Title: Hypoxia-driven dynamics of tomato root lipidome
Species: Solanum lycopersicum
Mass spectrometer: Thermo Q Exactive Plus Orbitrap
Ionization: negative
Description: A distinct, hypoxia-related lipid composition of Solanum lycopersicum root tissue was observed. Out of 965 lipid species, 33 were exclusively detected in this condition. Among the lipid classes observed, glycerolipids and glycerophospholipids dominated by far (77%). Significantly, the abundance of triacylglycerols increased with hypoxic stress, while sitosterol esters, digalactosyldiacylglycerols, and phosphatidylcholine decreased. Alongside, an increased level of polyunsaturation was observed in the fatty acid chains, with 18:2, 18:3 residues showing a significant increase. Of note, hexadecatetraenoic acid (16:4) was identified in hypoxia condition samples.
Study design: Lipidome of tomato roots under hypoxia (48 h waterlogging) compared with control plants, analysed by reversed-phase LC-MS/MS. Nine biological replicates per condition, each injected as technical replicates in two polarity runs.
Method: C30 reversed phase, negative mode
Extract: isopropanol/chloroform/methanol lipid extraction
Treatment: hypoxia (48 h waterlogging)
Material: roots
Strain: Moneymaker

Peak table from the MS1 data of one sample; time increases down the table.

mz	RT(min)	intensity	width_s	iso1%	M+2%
131.9144	0.72	3.5e5	6	-	-
146.9222	0.72	1.8e5	29	-	-
115.8797	0.72	6.4e4	5	-	-
144.8668	0.72	6.3e4	4	-	-
147.9200	0.74	1.3e5	13	-	-
144.9176	0.75	6.5e4	8	-	-
113.9249	0.76	4.8e5	7	-	-
144.8654	0.76	7.1e4	7	-	-
115.9152	0.76	7.0e4	9	-	-
115.8785	0.76	6.9e4	5	-	-
190.9275	0.80	3.5e5	12	-	-
117.9177	0.80	2.7e5	8	-	-
144.9793	0.80	6.7e4	4	-	-
115.9602	0.80	6.5e4	5	-	-
113.9249	0.81	4.3e5	9	-	-
144.9166	0.81	7.6e4	9	-	-
146.9375	0.81	8.2e4	11	-	-
131.9144	0.82	3.2e5	4	-	-
135.8936	0.82	1.7e5	7	-	-
165.8934	0.82	1.7e5	2	-	-
181.8886	0.82	1.4e5	4	-	-
135.9012	0.82	5.4e4	2	-	-
136.8904	0.85	3.9e5	5	-	-
112.9451	0.85	2.0e5	18	-	-
173.8682	0.85	1.3e5	6	-	-
158.9094	0.85	6.5e4	10	-	-
110.8976	0.87	4.7e5	6	-	-
268.0596	0.87	4.6e5	11	-	-
170.9433	0.87	4.4e5	6	-	-
111.0074	0.87	4.4e5	13	-	-
254.9057	0.87	3.8e5	6	-	-
481.1120	0.87	2.7e5	6	-	-
240.0279	0.87	2.7e5	8	-	-
623.2402	0.87	2.0e5	11	-	-
374.1246	0.87	1.9e5	11	-	-
279.0562	0.87	1.7e5	11	-	-
261.9143	0.87	1.6e5	13	-	-
279.0863	0.87	1.5e5	10	-	-
279.0594	0.87	1.3e5	8	-	-
150.8858	0.87	1.3e5	6	-	-
348.8958	0.87	1.2e5	8	-	-
393.0767	0.87	1.2e5	6	-	-
152.8827	0.87	1.1e5	6	-	-
127.0365	0.87	1.1e5	9	-	-
483.1086	0.87	1.1e5	6	-	-
221.0185	0.87	9.6e4	11	-	-
357.1085	0.87	9.5e4	8	-	-
132.8666	0.87	8.9e4	12	-	-
242.0248	0.87	8.7e4	6	-	-
565.1922	0.87	8.4e4	11	-	-
188.9147	0.87	7.6e4	6	-	-
251.8850	0.87	7.0e4	6	-	-
304.8325	0.87	6.6e4	7	-	-
397.1273	0.87	5.6e4	6	-	-
262.9117	0.87	5.6e4	8	-	-
442.1158	0.87	5.4e4	6	-	-
120.9263	0.90	3.8e5	10	-	-
238.9315	0.90	3.6e5	6	-	-
301.0714	0.90	3.1e5	13	-	-
403.1400	0.90	3.0e5	11	-	-
280.9083	0.90	2.7e5	10	-	-
255.0909	0.90	2.5e5	11	-	-
364.0960	0.90	2.3e5	8	-	-
186.9174	0.90	1.9e5	6	-	-
357.1222	0.90	1.9e5	6	-	-
270.8796	0.90	1.9e5	6	-	-
332.9222	0.90	1.9e5	6	-	-
261.1345	0.90	1.7e5	13	-	-
309.1195	0.90	1.7e5	11	-	-
256.9027	0.90	1.6e5	6	-	-
157.0496	0.90	1.6e5	16	-	-
299.0905	0.90	1.6e5	10	-	-
333.1935	0.90	1.6e5	11	-	-
350.0510	0.90	1.6e5	6	-	-
215.0324	0.90	1.6e5	8	-	-
282.1136	0.90	1.5e5	13	-	-
248.0929	0.90	1.5e5	11	-	-
228.9028	0.90	1.4e5	7	-	-
338.8670	0.90	1.4e5	6	-	-
321.1459	0.90	1.4e5	11	-	-
217.0537	0.90	1.4e5	11	-	-
172.9404	0.90	1.4e5	6	-	-
270.0562	0.90	1.3e5	11	-	-
365.1377	0.90	1.3e5	8	-	-
239.0326	0.90	1.2e5	11	-	-
185.0447	0.90	1.1e5	10	-	-
325.0927	0.90	1.1e5	14	-	-
345.0749	0.90	1.1e5	8	-	-
257.0883	0.90	1.1e5	10	-	-
327.1218	0.90	1.1e5	10	-	-
112.0027	0.90	9.9e4	13	-	-
272.8770	0.90	9.9e4	6	-	-
474.1770	0.90	9.6e4	6	-	-
559.1039	0.90	9.6e4	13	-	-
225.0613	0.90	9.5e4	16	-	-
296.0625	0.90	8.6e4	8	-	-
287.0541	0.90	8.4e4	6	-	-
260.8509	0.90	8.3e4	6	-	-
431.1927	0.90	8.0e4	10	-	-
371.1360	0.90	7.9e4	16	-	-
269.1063	0.90	7.9e4	10	-	-
342.1346	0.90	7.5e4	11	-	-
383.1482	0.90	7.4e4	6	-	-
296.0824	0.90	7.1e4	8	-	-
112.9788	0.90	7.0e4	18	-	-
366.0930	0.90	7.0e4	6	-	-
417.2134	0.90	6.7e4	15	-	-
198.9445	0.90	6.4e4	6	-	-
112.9876	0.90	6.3e4	8	-	-
202.8915	0.90	6.3e4	6	-	-
555.1639	0.90	6.2e4	6	-	-
179.0553	0.90	5.5e4	6	-	-
186.1128	0.93	1.5e5	13	-	-
257.0433	0.93	8.7e4	10	-	-
134.0459	0.95	4.1e5	13	-	-
212.9204	0.95	2.0e5	10	-	-
183.8971	0.95	1.4e5	12	-	-
278.9211	0.95	1.1e5	11	-	-
367.1516	0.95	8.0e4	10	-	-
220.0176	0.98	4.8e5	11	-	-
407.1561	0.98	4.3e5	13	-	-
265.1196	0.98	4.2e5	11	-	-
177.0185	0.98	3.2e5	8	-	-
172.0243	0.98	3.2e5	11	-	-
214.1444	0.98	3.2e5	11	-	-
203.0556	0.98	3.0e5	13	-	-
419.1561	0.98	2.8e5	8	-	-
235.0609	0.98	2.8e5	6	-	-
337.1510	0.98	2.3e5	11	-	-
232.0825	0.98	2.1e5	11	-	-
130.9430	0.98	1.9e5	10	-	-
145.0131	0.98	1.9e5	13	-	-
323.0985	0.98	1.9e5	8	-	-
279.0884	0.98	1.9e5	8	-	-
103.0386	0.98	1.9e5	14	-	-
203.0920	0.98	1.9e5	8	-	-
115.0022	0.98	1.7e5	14	-	-
193.0498	0.98	1.7e5	10	-	-
279.1350	0.98	1.7e5	10	-	-
431.2289	0.98	1.6e5	11	-	-
163.0239	0.98	1.5e5	15	-	-
209.0450	0.98	1.5e5	5	-	-
410.0755	0.98	1.5e5	11	-	-
218.0303	0.98	1.4e5	11	-	-
161.0445	0.98	1.3e5	13	-	-
192.9959	0.98	1.3e5	11	-	-
513.1196	0.98	1.3e5	6	-	-
250.0569	0.98	1.2e5	11	-	-
211.0608	0.98	1.2e5	8	-	-
379.1254	0.98	1.1e5	11	-	-
183.0654	0.98	1.1e5	8	-	-
391.1617	0.98	9.7e4	10	-	-
201.0763	0.98	9.3e4	20	-	-
165.0184	0.98	9.3e4	14	-	-
189.0761	0.98	9.1e4	11	-	-
435.1877	0.98	9.1e4	6	-	-
143.0338	0.98	9.1e4	18	-	-
262.0933	0.98	9.0e4	8	-	-
164.0343	0.98	8.9e4	15	-	-
253.0718	0.98	8.8e4	10	-	-
174.0116	0.98	8.5e4	10	-	-
212.0196	0.98	8.4e4	11	-	-
291.1354	0.98	8.0e4	10	-	-
222.0769	0.98	7.5e4	13	-	-
233.1028	0.98	6.8e4	16	-	-
171.1018	1.01	4.8e5	10	-	-
175.0967	1.01	4.7e5	8	-	-
158.9773	1.01	4.6e5	11	-	-
177.0549	1.01	4.5e5	6	-	-
147.0652	1.01	4.4e5	11	-	-
318.0621	1.01	4.3e5	6	-	-
199.0970	1.01	4.3e5	8	-	-
181.0498	1.01	4.1e5	11	-	-
171.0654	1.01	4.1e5	10	-	-
479.2136	1.01	4.0e5	10	-	-
159.0652	1.01	4.0e5	11	-	-
213.1129	1.01	3.5e5	8	-	-
255.0664	1.01	3.4e5	8	-	-
379.1615	1.01	3.3e5	6	-	-
149.0233	1.01	3.1e5	8	-	-
283.1553	1.01	3.0e5	15	19	-
159.0288	1.01	2.9e5	11	-	-
297.1708	1.01	2.9e5	13	-	-
213.0765	1.01	2.9e5	6	-	-
167.0341	1.01	2.8e5	11	-	-
189.1125	1.01	2.7e5	8	-	-
203.1283	1.01	2.7e5	8	-	-
157.0860	1.01	2.6e5	8	-	-
117.0544	1.01	2.6e5	10	-	-
197.0813	1.01	2.5e5	8	-	-
519.1085	1.01	2.5e5	11	-	-
163.0391	1.01	2.4e5	6	-	-
154.0135	1.01	2.4e5	10	-	-
217.1078	1.01	2.4e5	10	-	-
165.0548	1.01	2.3e5	8	-	-
118.0285	1.01	2.3e5	6	-	-
323.1866	1.01	2.3e5	11	-	-
209.0814	1.01	2.2e5	10	-	-
161.0809	1.01	2.1e5	8	-	-
243.1237	1.01	2.0e5	10	-	-
